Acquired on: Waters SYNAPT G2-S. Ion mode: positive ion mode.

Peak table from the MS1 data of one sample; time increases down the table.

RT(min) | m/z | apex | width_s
9.57 | 467.295 | 4.5e2 | 17
9.57 | 327.248 | 4.4e2 | 61
9.57 | 449.196 | 4.0e2 | 76
9.57 | 258.821 | 3.8e2 | 88
9.57 | 236.998 | 3.7e2 | 40
9.57 | 360.361 | 3.5e2 | 56
9.57 | 218.921 | 2.6e2 | 48
9.62 | 425.286 | 2.0e3 | 12
9.62 | 353.208 | 8.2e2 | 20
9.62 | 224.029 | 7.0e2 | 73
9.62 | 136.022 | 6.1e2 | 164
9.62 | 136.048 | 4.9e2 | 96
9.62 | 182.057 | 4.8e2 | 57
9.62 | 758.219 | 4.6e2 | 40
9.62 | 481.311 | 4.4e2 | 32
9.62 | 185.888 | 4.3e2 | 69
9.62 | 333.334 | 4.2e2 | 37
9.62 | 139.123 | 4.2e2 | 48
9.62 | 388.850 | 4.1e2 | 117
9.62 | 181.109 | 3.4e2 | 45
9.62 | 533.217 | 3.4e2 | 212
9.62 | 781.146 | 3.3e2 | 41
9.62 | 126.066 | 2.4e2 | 25
9.70 | 270.278 | 1.6e3 | 28
9.70 | 282.279 | 1.6e3 | 17
9.70 | 268.850 | 7.8e2 | 65
9.70 | 110.071 | 7.6e2 | 98
9.70 | 471.323 | 7.2e2 | 20
9.70 | 609.361 | 6.5e2 | 25
9.70 | 357.203 | 6.5e2 | 25
9.70 | 148.112 | 4.1e2 | 121
9.70 | 579.349 | 3.9e2 | 40
9.70 | 445.167 | 3.8e2 | 84
9.70 | 293.172 | 3.7e2 | 133
9.70 | 166.134 | 2.8e2 | 145
9.76 | 250.178 | 2.0e3 | 16
9.76 | 282.221 | 1.8e3 | 43
9.76 | 402.357 | 6.5e2 | 45
9.76 | 167.084 | 4.8e2 | 56
9.76 | 333.151 | 4.1e2 | 168
